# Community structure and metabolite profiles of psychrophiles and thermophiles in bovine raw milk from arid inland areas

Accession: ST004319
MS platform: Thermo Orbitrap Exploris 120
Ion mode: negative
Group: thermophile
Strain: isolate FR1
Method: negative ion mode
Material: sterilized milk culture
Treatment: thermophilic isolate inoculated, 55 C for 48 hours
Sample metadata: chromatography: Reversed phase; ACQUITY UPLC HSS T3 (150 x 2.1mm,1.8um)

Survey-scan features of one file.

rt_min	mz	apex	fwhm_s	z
5.79	700.4390	4.8e4	1	-
5.79	555.1037	3.5e4	2	-
5.80	565.0816	9.4e4	3	-
5.80	675.0358	7.2e4	2	-
5.80	531.3187	4.4e4	2	-
5.80	567.0785	3.8e4	2	-
5.80	503.0570	3.5e4	3	-
5.80	410.2227	2.8e5	2	1
5.80	117.9290	2.7e5	6	-
5.80	592.1006	1.6e5	3	1
5.80	855.4251	1.1e5	3	1
5.80	785.4760	8.7e4	2	1
5.80	303.2007	6.5e4	3	-
5.81	525.1168	1.1e5	38	-
5.81	647.0412	6.8e4	3	-
5.81	475.1999	4.3e4	3	-
5.81	541.1800	4.0e4	2	-
5.81	396.0616	2.6e4	2	-
5.81	115.9211	1.5e5	31	1
5.81	142.9294	4.1e4	31	-
5.81	258.0527	3.7e4	2	-
5.81	368.2811	2.9e4	2	-
5.81	323.2236	2.9e4	2	-
5.81	699.4995	2.9e4	1	-
5.81	843.3917	2.6e4	2	-
5.82	501.0561	1.4e5	7	1
5.82	393.0175	5.9e4	16	-
5.82	889.4978	5.5e4	3	1
5.82	411.3240	4.8e4	2	-
5.82	891.1777	3.5e4	5	-
5.82	273.9726	3.4e4	10	-
5.82	742.3425	3.4e4	3	-
5.82	561.0249	3.4e4	3	-
5.82	891.4016	3.3e4	2	-
5.82	129.0197	2.8e4	5	-
5.82	194.9120	2.7e4	3	-
5.82	132.8682	1.4e5	58	-
5.82	118.9273	7.3e4	11	-
5.82	540.0777	4.9e4	18	-
5.82	397.0587	4.5e4	9	-
5.82	125.0247	2.6e4	2	-
5.83	101.9341	2.4e5	55	-
5.83	593.3132	2.8e4	3	-
5.83	313.2394	1.2e5	4	1
5.84	269.2129	2.4e5	5	1
5.84	195.9063	1.4e5	20	-
5.84	341.3068	8.4e4	10	-
5.84	413.1979	5.2e4	4	-
5.84	539.1280	4.2e4	3	-
5.84	208.9352	4.0e4	18	-
5.84	891.4960	3.5e4	2	-
5.84	458.0262	3.3e4	6	-
5.84	256.0733	3.2e4	5	-
5.84	821.6341	2.5e4	3	-
5.84	860.5374	1.2e5	2	1
5.84	415.3187	4.2e4	3	-
5.84	325.0191	3.7e4	15	-
5.84	512.1010	3.4e4	7	-
5.84	309.1719	3.0e4	7	-
5.84	483.0487	3.0e4	6	-
5.84	419.1907	2.8e4	1	-
5.84	843.5969	2.6e4	3	-
5.85	585.2097	2.2e5	2	1
5.85	653.3037	2.1e5	2	1
5.85	547.2846	8.9e4	2	1
5.85	213.8803	4.7e4	21	-
5.85	309.0777	4.3e4	2	-
5.85	614.1462	3.4e4	3	-
5.85	355.1768	3.3e4	1	-
5.85	541.0768	3.3e4	13	-
5.85	657.0130	2.8e4	5	-
5.85	709.1641	2.6e4	3	-
5.85	575.0537	2.7e5	14	1
5.85	542.1055	2.5e5	15	1
5.85	965.4000	1.6e5	2	1
5.85	947.3897	1.4e5	2	1
5.85	449.1747	1.3e5	2	-
5.85	457.0255	1.0e5	8	-
5.85	462.0994	8.7e4	20	-
5.85	418.2970	4.8e4	2	-
5.85	509.2904	3.8e4	2	-
5.85	341.2704	3.3e4	3	-
5.85	582.0345	3.1e4	5	-
5.85	527.1147	3.0e4	3	-
5.85	619.2765	3.0e4	2	-
5.85	583.2989	2.7e4	4	-
5.85	686.4796	2.4e4	3	-
5.86	455.0285	2.1e5	8	-
5.86	381.2080	9.0e4	7	-
5.86	489.1318	9.0e4	3	-
5.86	835.3500	4.9e4	2	-
5.86	451.1712	4.1e4	2	-
5.86	751.3744	3.1e4	2	-
5.86	536.9882	2.9e4	7	-
5.86	196.9849	2.8e4	3	-
5.86	639.2845	2.6e4	2	-
5.86	473.0390	2.4e4	2	-
5.86	112.0520	2.4e4	2	-
5.86	112.9554	2.4e4	4	-
5.86	482.0475	8.1e4	7	-
5.86	817.3840	6.6e4	2	1
5.86	735.4245	6.2e4	2	-
5.86	699.4474	5.4e4	3	-
5.86	211.1344	4.7e4	3	-
5.86	845.3775	4.3e4	2	-
5.86	602.0727	4.1e4	14	-
5.86	130.9990	3.9e4	17	-
5.86	513.1228	3.1e4	1	-
5.86	377.0865	2.9e4	4	-
5.86	876.5074	2.4e4	2	-
5.87	581.0343	6.5e4	22	-
5.87	762.4431	4.9e4	2	-
5.87	411.3854	2.5e4	3	-
5.87	353.2133	1.0e5	3	1
5.87	592.3293	5.7e4	2	-
5.87	389.2917	5.0e4	6	-
5.87	307.1954	3.5e4	2	-
5.87	273.8919	3.3e4	4	-
5.87	754.5456	3.0e4	1	-
5.88	453.1998	2.3e5	2	1
5.88	299.0273	3.4e4	2	-
5.88	647.3171	3.0e4	2	-
5.88	674.2883	2.9e4	2	-
5.88	656.1135	1.3e5	3	-
5.88	711.0531	5.7e4	2	-
5.88	247.1345	2.6e4	1	-
5.89	739.0486	7.7e4	3	-
5.89	348.0119	4.3e4	14	-
5.89	748.5720	3.1e4	3	-
5.89	817.5790	2.6e4	5	-
5.89	629.0942	6.6e4	3	-
5.89	695.3816	4.3e4	3	-
5.89	675.3562	3.2e4	5	-
5.89	824.5811	3.0e4	7	-
5.89	185.0825	2.9e4	3	-
5.89	487.1159	2.9e4	2	-
5.89	131.0354	2.8e4	8	-
5.89	387.1153	2.7e4	5	-
5.89	573.3333	2.5e5	2	1
5.89	172.9584	1.3e5	49	-
5.89	439.1773	9.6e4	3	1
5.89	323.2236	7.3e4	3	-
5.89	173.8292	4.6e4	20	-
5.89	577.1848	4.1e4	17	-
5.89	692.1387	2.7e4	2	-
5.90	463.0966	5.0e4	20	-
5.90	397.1594	4.3e4	3	-
5.90	419.2118	3.5e4	1	-
5.90	179.1082	3.4e4	2	-
5.90	611.1158	3.1e4	3	-
5.90	257.2130	9.7e4	6	-
5.90	199.8516	4.4e4	9	-
5.90	479.1194	3.6e4	2	-
5.90	386.9704	3.1e4	6	-
5.90	705.4736	3.1e4	3	-
5.90	439.4168	2.5e4	8	-
5.91	312.2553	2.1e5	4	1
5.91	801.3078	7.5e4	3	1
5.91	345.0326	5.4e4	4	-
5.91	136.8633	5.4e4	30	-
5.91	647.0403	4.8e4	2	-
5.91	278.2215	4.4e4	10	-
5.91	218.8528	4.4e4	5	-
5.91	242.0829	4.0e4	3	-
5.91	194.9122	2.6e4	4	-
5.91	510.1023	2.5e4	1	-
5.91	194.0828	1.9e5	3	-
5.91	617.3594	1.3e5	2	1
5.91	407.1879	9.8e4	3	1
5.91	565.3170	3.7e4	3	-
5.91	609.3082	3.4e4	5	-
5.91	181.0723	3.2e4	6	-
5.91	277.1818	2.7e4	3	-
5.91	154.9477	2.7e4	7	-
5.92	575.1108	2.6e5	4	-
5.92	819.3184	8.9e4	3	1
5.92	412.1808	4.8e4	3	-
5.92	503.0558	4.0e4	4	-
5.92	513.1670	3.3e4	2	-
5.92	673.3980	3.2e4	1	-
5.92	256.0734	3.1e4	6	-
5.92	635.1531	3.1e4	8	-
5.92	116.9215	3.0e4	4	-
5.92	194.9005	2.7e4	11	-
5.92	435.2529	4.2e4	8	-
5.92	424.1799	3.5e4	2	-
5.92	700.4963	3.2e4	5	-
5.92	955.1901	3.0e4	4	-
5.93	661.3845	7.6e4	3	-
5.93	329.1101	2.9e4	5	-
5.93	425.0543	9.6e4	2	-
5.93	389.0774	5.9e4	3	-
5.93	232.9253	4.1e4	19	-
5.93	565.0810	3.7e4	3	-
5.93	283.2287	3.2e4	4	-
5.94	427.0515	4.5e4	2	-
5.94	307.1956	4.2e4	2	-
5.94	554.1798	3.6e4	6	-
5.94	705.4123	3.4e4	1	-
5.94	653.3036	2.5e5	2	1
5.94	309.0777	2.1e5	3	1
5.94	753.2287	4.8e4	2	-
5.94	641.0928	4.6e4	16	-
5.94	291.1985	3.2e4	3	-
5.94	619.2762	2.7e4	2	-
5.94	353.2160	2.5e4	2	-
5.95	332.2452	2.9e5	3	1
5.95	341.1800	6.8e4	3	-
5.95	452.0732	5.5e4	2	-
5.95	322.2164	5.3e4	2	-
5.95	775.0658	4.6e4	2	-
5.95	571.3389	3.6e4	8	-
5.95	725.0708	3.0e4	8	-
5.95	510.1033	2.8e4	1	-
5.95	648.4705	2.7e4	4	-
5.95	703.1358	2.5e5	3	1
5.95	553.1447	1.9e5	7	1
5.95	803.0614	8.2e4	3	1
5.95	599.3223	6.2e4	3	-
5.95	433.3178	6.2e4	6	-
5.95	570.1355	5.4e4	6	-
5.95	153.0198	3.5e4	11	-
5.95	545.0794	3.1e4	6	-
5.95	127.0153	3.1e4	1	-
5.95	237.9171	2.5e4	5	-
5.95	396.0620	2.5e4	3	-
5.96	347.0114	1.4e5	41	-
5.96	386.1650	1.1e5	3	-
5.96	720.1258	8.2e4	3	1
5.96	693.1063	4.5e4	2	-
5.96	843.5956	2.9e4	8	-
5.96	143.9160	2.7e4	3	-
5.96	875.2059	2.5e4	2	-
5.96	138.8905	2.5e4	6	-
5.96	875.6782	2.8e4	5	-
5.96	113.0248	2.7e4	9	-
5.97	675.3928	4.8e4	3	-
5.97	539.1287	3.4e4	3	-
5.97	821.6327	2.9e4	5	-
5.97	112.9554	2.6e4	2	-
5.97	114.0564	2.5e4	4	-
5.97	739.3459	1.9e5	2	1
5.97	727.0695	2.5e4	6	-
5.98	799.3128	6.4e4	2	-
5.98	411.2187	6.2e4	4	-
5.98	551.1296	5.8e4	3	-
5.98	817.3240	5.8e4	1	-
5.98	449.1747	3.5e4	4	-
5.98	181.0722	2.9e4	4	-
5.98	521.0663	1.1e5	35	-
5.99	537.2735	1.8e5	2	1
5.99	138.9710	3.2e4	2	-
5.99	756.5943	3.0e4	3	-
5.99	122.0000	2.9e4	10	-
5.99	673.3679	2.8e4	2	-
5.99	541.0751	2.7e4	2	-
5.99	151.0405	2.5e4	2	-
5.99	408.2189	2.5e4	3	-
5.99	639.1233	2.7e5	4	-
5.99	527.2448	1.3e5	3	1
5.99	477.3445	5.7e4	6	-
5.99	629.0942	4.2e4	3	-
5.99	255.1974	2.9e4	2	-
6.00	350.0410	3.8e4	5	-
6.00	739.0490	3.8e4	3	-
6.00	619.2763	3.8e4	8	-
6.00	725.0708	3.2e4	1	-
6.00	315.8948	2.5e4	2	-
6.00	231.1396	9.1e4	3	-
6.00	743.4374	4.3e4	2	-
6.00	349.0392	3.9e4	2	-
6.00	387.1151	3.1e4	3	-
6.00	883.6712	2.6e4	2	-
6.00	688.4947	2.5e4	7	-
6.00	861.6449	2.4e4	2	-
6.01	323.1724	4.7e4	5	-
6.01	522.0672	4.1e4	15	-
6.01	359.1490	3.9e4	2	-
6.01	305.1617	3.4e4	2	-
6.01	401.1725	3.0e4	2	-
6.01	391.0833	7.6e4	2	-
6.01	656.1131	7.2e4	4	1
6.01	784.1382	6.1e4	3	-
6.01	839.0785	3.5e4	2	-
6.01	733.4118	2.7e4	3	-
6.01	353.2161	2.7e4	3	-
6.02	767.1499	2.2e5	2	1
6.02	371.0669	1.6e5	3	1
6.02	319.2289	3.8e4	2	-
6.02	594.3177	3.6e4	4	-
6.02	425.0543	3.6e4	2	-
6.02	678.3747	3.6e4	16	-
6.02	831.3994	3.4e4	2	-
6.02	679.3854	3.0e4	3	-
6.02	528.0893	2.9e4	6	-
6.02	117.0197	2.7e4	3	-
6.02	731.5446	2.7e4	2	-
6.02	433.1933	2.6e4	8	-
6.02	713.4635	2.5e4	3	-
6.02	395.2663	2.5e4	3	-
6.02	453.1141	1.3e5	6	-
6.02	867.0738	8.0e4	3	-
6.02	360.1937	5.6e4	2	-
6.02	389.0777	3.8e4	2	-
6.02	741.5431	3.7e4	3	-
6.02	452.0733	3.1e4	1	-
6.02	118.9331	3.1e4	5	-
6.02	524.3016	2.8e4	3	-
6.02	199.8516	2.7e4	4	-
6.02	257.0700	2.4e4	2	-
6.03	579.3320	7.1e4	4	-
6.03	393.1719	6.8e4	2	-
6.03	299.2234	4.8e4	2	-
6.03	849.3649	4.5e4	2	-
6.03	441.1026	1.9e5	35	-
6.03	396.2217	5.8e4	3	-
6.03	202.0444	4.1e4	21	-
6.03	565.3492	3.8e4	9	-
6.03	728.5317	3.4e4	5	-
6.03	777.4036	3.2e4	1	-
6.03	200.8595	2.7e4	5	-
6.03	283.2287	2.4e4	3	-
6.04	443.2089	5.6e4	5	-
6.04	328.2864	5.0e4	4	-
6.04	562.3089	3.8e4	8	-
6.04	744.5554	3.2e4	6	-
6.04	112.0520	3.2e4	10	-
6.04	659.3654	3.0e4	2	-
6.04	821.6331	2.9e4	5	-
6.04	667.1010	2.8e4	4	-
6.04	411.3853	2.6e4	4	-
6.04	398.2064	6.6e4	5	-
6.05	776.5554	5.1e4	20	-
6.05	237.9170	3.0e4	3	-
6.05	503.0554	2.9e4	2	-
6.05	533.2291	2.7e4	6	-
6.05	293.1618	1.2e5	2	-
6.05	457.1882	6.5e4	3	-
6.05	521.3709	4.3e4	7	-
6.05	305.1619	4.0e4	2	-
6.05	858.4341	3.9e4	2	-
6.05	850.6045	3.6e4	11	-
6.05	635.1532	3.6e4	11	-
6.05	674.5876	2.6e4	3	-
6.06	339.1671	2.0e5	2	-
6.06	329.1384	1.0e5	2	-
6.06	615.1439	7.9e4	6	-
6.06	866.5405	4.0e4	17	-
6.06	669.0872	3.8e4	11	-
6.06	140.9865	3.5e4	4	-
6.06	725.0704	3.1e4	2	-
6.06	720.1259	6.8e4	3	-
6.06	738.5100	3.0e4	3	-
6.06	113.0248	2.9e4	2	-
6.06	573.2097	2.3e5	2	1
6.06	803.0603	6.1e4	3	-
6.06	848.1506	5.3e4	2	-
6.06	408.2975	4.6e4	6	-
6.06	953.3999	4.5e4	2	1
6.06	781.4891	3.5e4	7	-
6.06	693.1051	3.2e4	2	-
6.06	327.2551	3.1e4	5	-
6.06	775.0662	3.0e4	3	-
6.06	700.4151	2.6e4	2	-
6.07	831.1605	1.6e5	2	1
6.07	297.0479	1.4e5	2	1
6.07	412.2140	6.2e4	4	-
6.07	931.0867	4.4e4	2	-
6.07	533.3164	3.6e4	6	-
6.08	935.3902	1.5e5	3	1
6.08	634.1477	5.8e4	4	-
6.08	689.0876	3.6e4	5	-
6.08	855.5989	3.3e4	11	-
6.08	811.3403	2.8e4	5	-
6.08	283.0620	6.9e4	3	-
6.08	717.0831	4.2e4	5	-
6.08	114.0564	2.7e4	2	-
6.08	256.0742	2.5e4	3	-
6.09	481.1578	4.9e4	2	-
6.09	127.0153	3.4e4	4	-
6.09	325.0191	3.4e4	4	-
6.09	325.1853	3.3e4	5	-
6.09	922.6929	3.3e4	7	-
6.09	671.0840	3.1e4	5	-
6.09	332.2817	2.3e5	5	1
6.09	512.0755	1.9e5	5	-
6.09	591.4652	1.6e5	35	-
6.09	469.1091	1.3e5	2	-
6.09	326.2708	9.0e4	4	-
6.09	783.3719	8.2e4	2	1
6.09	528.1839	3.6e4	4	-
6.09	338.2713	3.1e4	3	-
6.09	708.1514	2.6e4	2	-
6.10	353.2162	9.9e4	3	1
6.10	603.1369	6.2e4	5	-
6.10	529.3174	4.4e4	3	-
6.10	325.2394	3.7e4	16	-
6.10	551.3363	2.7e4	3	-
6.10	663.5696	2.6e4	3	-
6.10	395.2664	2.6e4	3	-
